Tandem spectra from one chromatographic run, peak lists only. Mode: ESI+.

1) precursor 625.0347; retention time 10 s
622.0286 ... 100
623.0311 ... 18
540.0061 ... 11
477.9902 ... 4
558.0155 ... 4
393.9714 ... 2
475.9940 ... 2
455.9883 ... 2
541.0072 ... 1
415.9724 ... 1

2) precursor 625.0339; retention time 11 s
622.0284 ... 100
623.0312 ... 17
540.0066 ... 11
477.9900 ... 4
558.0171 ... 4
475.9948 ... 3
393.9696 ... 2
455.9871 ... 2
415.9735 ... 2
413.9768 ... 2

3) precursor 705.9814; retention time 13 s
365.1058 ... 100
164.9292 ... 89
203.0524 ... 35
219.0837 ... 22
527.1582 ... 19
224.9517 ... 15
366.1112 ... 14
219.0260 ... 14
254.9606 ... 11
235.0572 ... 11

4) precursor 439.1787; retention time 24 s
231.0843 ... 100
261.0954 ... 27
261.0586 ... 23
232.0859 ... 14
191.0353 ... 12
272.0673 ... 11
257.0615 ... 11
219.0184 ... 9
145.0464 ... 8
158.9975 ... 8

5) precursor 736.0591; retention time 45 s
644.0095 ... 100
622.0260 ... 23
131.0002 ... 20
645.0129 ... 13
115.0372 ... 11
149.0111 ... 5
437.1632 ... 3
623.0358 ... 3

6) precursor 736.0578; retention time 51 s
644.0128 ... 100
622.0264 ... 25
131.0012 ... 18
645.0172 ... 17
377.0170 ... 12
115.0373 ... 9
149.0127 ... 5
623.0272 ... 4
602.0183 ... 3
646.0106 ... 2

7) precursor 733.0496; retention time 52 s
644.0092 ... 100
622.0291 ... 24
115.0364 ... 16
131.0016 ... 15
645.0127 ... 15
377.0119 ... 11
149.0099 ... 9
623.0318 ... 5
134.9998 ... 4
624.0359 ... 3

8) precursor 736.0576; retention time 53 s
644.0094 ... 100
622.0273 ... 23
645.0114 ... 18
131.0007 ... 12
115.0362 ... 7
377.0150 ... 6
623.0316 ... 5
646.0245 ... 4
149.0148 ... 3
602.0201 ... 3

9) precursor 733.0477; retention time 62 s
644.0110 ... 100
622.0302 ... 26
131.0007 ... 21
377.0182 ... 14
645.0149 ... 10
115.0360 ... 9
602.0265 ... 6
623.0143 ... 5
135.0019 ... 5
149.0112 ... 4

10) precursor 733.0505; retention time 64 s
644.0092 ... 100
622.0284 ... 24
131.0013 ... 14
115.0353 ... 12
377.0158 ... 9
645.0139 ... 5
149.0108 ... 5
623.0230 ... 5
602.0298 ... 3

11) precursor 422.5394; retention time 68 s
131.0018 ... 100
112.9910 ... 30
149.0126 ... 22
145.0597 ... 11

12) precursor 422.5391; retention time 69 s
131.0006 ... 100
149.0106 ... 33
112.9898 ... 16
130.0496 ... 12
98.9773 ... 11
86.9764 ... 10

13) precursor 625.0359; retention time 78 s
622.0289 ... 100
623.0323 ... 18
540.0064 ... 11
477.9890 ... 4
558.0159 ... 4
475.9949 ... 2
393.9720 ... 2
455.9886 ... 2
541.0086 ... 2
415.9723 ... 1

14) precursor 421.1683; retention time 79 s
131.0010 ... 100
421.1670 ... 97
149.0131 ... 54
112.9906 ... 45
132.0087 ... 16

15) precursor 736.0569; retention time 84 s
644.0118 ... 100
622.0270 ... 30
131.0017 ... 16
645.0140 ... 13
115.0356 ... 10
623.0317 ... 8
377.0148 ... 8
149.0126 ... 6
602.0262 ... 5
646.0196 ... 2

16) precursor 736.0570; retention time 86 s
644.0078 ... 100
622.0296 ... 23
645.0132 ... 16
131.0018 ... 13
115.0363 ... 6
377.0237 ... 4
149.0136 ... 4
623.0310 ... 3
646.0104 ... 2
135.0004 ... 2

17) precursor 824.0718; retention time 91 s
622.0296 ... 100
203.0535 ... 29
188.0708 ... 28
644.0093 ... 18
623.0297 ... 9
205.0964 ... 8
189.0727 ... 4
645.0129 ... 3

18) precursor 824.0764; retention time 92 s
622.0298 ... 100
203.0528 ... 52
644.0102 ... 29
188.0711 ... 28
623.0323 ... 15
189.0754 ... 6
118.0672 ... 5
205.0975 ... 4
645.0163 ... 3
146.0594 ... 3

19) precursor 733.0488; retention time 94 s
644.0094 ... 100
622.0277 ... 29
115.0366 ... 16
131.0012 ... 12
377.0201 ... 8
645.0162 ... 7
149.0113 ... 7
623.0299 ... 6
134.9999 ... 4
223.0457 ... 2

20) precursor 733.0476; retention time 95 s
644.0107 ... 100
622.0291 ... 18
131.0010 ... 15
645.0161 ... 13
377.0197 ... 13
115.0364 ... 9
623.0286 ... 7
149.0149 ... 6
602.0159 ... 4
641.0057 ... 2

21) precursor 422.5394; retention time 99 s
131.0012 ... 100
149.0115 ... 19
112.9918 ... 15
260.9545 ... 11

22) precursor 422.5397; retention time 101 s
131.0022 ... 100
112.9913 ... 23
393.9677 ... 14
269.9324 ... 10
100.9918 ... 9

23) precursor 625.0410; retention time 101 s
622.0289 ... 100
623.0320 ... 17
540.0061 ... 12
477.9891 ... 4
558.0179 ... 3
455.9874 ... 2
393.9712 ... 2
475.9947 ... 2
413.9767 ... 1
415.9740 ... 1

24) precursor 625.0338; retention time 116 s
622.0292 ... 100
623.0320 ... 18
540.0070 ... 11
477.9901 ... 4
558.0176 ... 4
393.9708 ... 3
475.9935 ... 2
455.9876 ... 2
415.9723 ... 2
541.0085 ... 1

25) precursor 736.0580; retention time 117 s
644.0088 ... 100
622.0317 ... 28
131.0019 ... 18
645.0139 ... 15
115.0367 ... 13
377.0186 ... 6
149.0125 ... 5
623.0291 ... 4
646.0132 ... 4
602.0289 ... 3

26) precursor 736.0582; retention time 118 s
644.0104 ... 100
622.0286 ... 33
131.0014 ... 16
115.0371 ... 16
645.0095 ... 16
377.0159 ... 13
149.0132 ... 9
623.0339 ... 9
602.0199 ... 3
167.0210 ... 3

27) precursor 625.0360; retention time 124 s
622.0286 ... 100
623.0317 ... 18
540.0059 ... 12
477.9901 ... 4
558.0171 ... 3
393.9718 ... 2
475.9938 ... 2
455.9871 ... 2
415.9735 ... 2
413.9778 ... 2

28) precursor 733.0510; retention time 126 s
644.0098 ... 100
622.0275 ... 42
645.0172 ... 16
131.0016 ... 16
115.0358 ... 13
377.0175 ... 11
602.0220 ... 8
623.0276 ... 4
149.0092 ... 4
386.0211 ... 3

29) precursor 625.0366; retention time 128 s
622.0286 ... 100
623.0316 ... 17
540.0055 ... 11
477.9886 ... 4
558.0176 ... 4
393.9712 ... 3
475.9955 ... 2
455.9875 ... 2
541.0091 ... 2
413.9763 ... 2

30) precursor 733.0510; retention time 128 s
644.0115 ... 100
622.0284 ... 39
131.0019 ... 22
645.0096 ... 14
115.0358 ... 13
377.0150 ... 12
149.0108 ... 9
602.0220 ... 6
623.0293 ... 5

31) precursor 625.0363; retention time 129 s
622.0292 ... 100
623.0316 ... 18
540.0065 ... 11
477.9898 ... 4
558.0171 ... 3
393.9706 ... 2
475.9938 ... 2
455.9877 ... 2
413.9780 ... 2
541.0083 ... 1

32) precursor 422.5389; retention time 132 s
131.0015 ... 100
149.0110 ... 22
290.4876 ... 13
376.5113 ... 11
133.0052 ... 10

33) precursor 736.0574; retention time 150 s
644.0115 ... 100
622.0287 ... 37
131.0013 ... 24
645.0130 ... 17
115.0369 ... 12
377.0156 ... 9
623.0347 ... 5
602.0237 ... 3
149.0152 ... 3
224.0308 ... 3

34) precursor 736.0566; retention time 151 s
644.0097 ... 100
622.0326 ... 52
131.0026 ... 25
115.0362 ... 21
645.0148 ... 17
377.0178 ... 11
623.0344 ... 5
149.0140 ... 5
602.0148 ... 3

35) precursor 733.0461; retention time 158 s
644.0120 ... 100
622.0319 ... 27
377.0194 ... 20
131.0023 ... 17
115.0360 ... 17
645.0118 ... 9
623.0317 ... 7
149.0099 ... 4
602.0286 ... 4
367.0174 ... 3

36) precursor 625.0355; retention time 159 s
622.0290 ... 100
623.0317 ... 18
540.0063 ... 11
477.9895 ... 4
558.0162 ... 3
475.9939 ... 2
393.9704 ... 2
455.9883 ... 2
415.9747 ... 2
541.0099 ... 2

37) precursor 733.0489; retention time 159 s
644.0087 ... 100
622.0288 ... 38
115.0365 ... 22
131.0020 ... 20
645.0115 ... 11
377.0198 ... 10
149.0147 ... 5
602.0290 ... 4
623.0491 ... 4
112.9909 ... 4

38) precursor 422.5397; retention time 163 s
131.0018 ... 100
112.9919 ... 41
98.9772 ... 32
149.0158 ... 28
100.9911 ... 27
413.9797 ... 20
393.9629 ... 14

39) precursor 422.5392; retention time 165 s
131.0010 ... 100
112.9901 ... 23
149.0116 ... 15
331.9443 ... 13
393.9746 ... 13
167.0262 ... 12
310.9552 ... 10

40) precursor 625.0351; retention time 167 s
622.0290 ... 100
623.0315 ... 18
540.0066 ... 11
477.9895 ... 4
558.0167 ... 3
475.9944 ... 3
393.9713 ... 2
455.9885 ... 2
413.9774 ... 2
415.9725 ... 1

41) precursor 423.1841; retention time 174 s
423.1844 ... 100
261.1301 ... 16
131.0021 ... 5
149.0119 ... 3
262.1358 ... 1
112.9886 ... 1

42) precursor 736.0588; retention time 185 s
644.0099 ... 100
622.0336 ... 61
131.0005 ... 20
645.0103 ... 19
377.0151 ... 17
149.0114 ... 14
623.0320 ... 9
602.0142 ... 8
115.0370 ... 5
112.9927 ... 5

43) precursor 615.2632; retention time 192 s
453.2083 ... 100
615.2686 ... 44
454.2145 ... 17
137.0244 ... 5
435.1935 ... 4
539.9998 ... 4

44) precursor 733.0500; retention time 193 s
644.0115 ... 100
622.0260 ... 81
131.0005 ... 65
149.0134 ... 27
377.0201 ... 19
645.0086 ... 15
115.0359 ... 14
640.9976 ... 7
624.0475 ... 7

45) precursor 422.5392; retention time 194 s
131.0019 ... 100
149.0114 ... 43
112.9905 ... 14
260.0517 ... 9
331.9527 ... 7
314.9428 ... 6

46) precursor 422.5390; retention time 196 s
131.0019 ... 100
260.0540 ... 87
149.0124 ... 25
186.0521 ... 20
261.0562 ... 20
120.9774 ... 11
393.9728 ... 10

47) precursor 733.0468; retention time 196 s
644.0123 ... 100
622.0292 ... 88
377.0171 ... 50
131.0025 ... 48
115.0364 ... 32
149.0121 ... 20
645.0105 ... 11
623.0380 ... 11

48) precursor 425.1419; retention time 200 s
425.1423 ... 100
131.0023 ... 99
149.0129 ... 30
98.9744 ... 22
112.9919 ... 17
82.9797 ... 11

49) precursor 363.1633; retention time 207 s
363.1625 ... 100
305.1577 ... 37
306.1596 ... 5
253.0850 ... 4
207.0786 ... 3

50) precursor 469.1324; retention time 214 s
469.1319 ... 100
317.0843 ... 59
304.0774 ... 14
232.0704 ... 13
131.0009 ... 9
340.0791 ... 8
302.0742 ... 7
303.0705 ... 7
318.0858 ... 6
234.0836 ... 6

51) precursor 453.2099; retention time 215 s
453.2101 ... 100
286.0378 ... 22
304.0485 ... 12
435.2110 ... 7
258.0448 ... 6
226.0151 ... 5
242.0470 ... 5
322.0587 ... 4
287.0419 ... 4
224.0400 ... 4

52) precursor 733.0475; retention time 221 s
644.0087 ... 100
622.0294 ... 93
131.0028 ... 42
377.0165 ... 39
602.0272 ... 17
623.0341 ... 14
149.0110 ... 12
115.0361 ... 11
167.0256 ... 9
645.0171 ... 7

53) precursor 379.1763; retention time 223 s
379.1775 ... 100
361.1624 ... 27
362.1699 ... 8
363.1632 ... 5
331.9529 ... 4
131.0006 ... 4
149.0122 ... 4

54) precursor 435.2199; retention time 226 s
435.2201 ... 100
273.1680 ... 12
375.1161 ... 8
165.1299 ... 4
93.0699 ... 4
217.1210 ... 4
301.0788 ... 4
105.0703 ... 3

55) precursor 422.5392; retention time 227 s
131.0012 ... 100
149.0139 ... 24
98.9771 ... 18
112.9921 ... 17
289.9513 ... 9

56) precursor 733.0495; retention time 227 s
644.0111 ... 100
622.0292 ... 96
131.0027 ... 41
377.0186 ... 27
149.0116 ... 23
602.0252 ... 19
645.0071 ... 14
623.0299 ... 13

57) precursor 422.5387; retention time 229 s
131.0017 ... 100
149.0121 ... 46
112.9910 ... 15
105.0684 ... 13
270.9271 ... 12

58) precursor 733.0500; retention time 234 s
644.0087 ... 100
622.0283 ... 62
131.0010 ... 60
377.0160 ... 24
149.0110 ... 17
115.0370 ... 12
645.0073 ... 9
602.0203 ... 8
378.0262 ... 7
386.0200 ... 7

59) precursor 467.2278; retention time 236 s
467.2288 ... 100
449.2177 ... 10
131.0008 ... 3
465.2277 ... 2
450.2272 ... 1

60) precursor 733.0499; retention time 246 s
644.0070 ... 100
622.0282 ... 54
131.0016 ... 29
377.0208 ... 25
149.0118 ... 13
602.0262 ... 10
115.0387 ... 9
623.0371 ... 9
645.0103 ... 8
329.0007 ... 5

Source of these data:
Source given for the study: food metagenome
Instrument: maXis
Study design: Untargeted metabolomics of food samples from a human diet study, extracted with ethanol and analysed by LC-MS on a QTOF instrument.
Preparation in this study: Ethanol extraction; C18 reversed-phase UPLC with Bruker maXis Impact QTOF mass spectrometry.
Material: food
Extract: ethanol
Method: C18 RP-UPLC, Bruker maXis Impact QTOF
Project: ONR - Human Diet - QTOF
MassIVE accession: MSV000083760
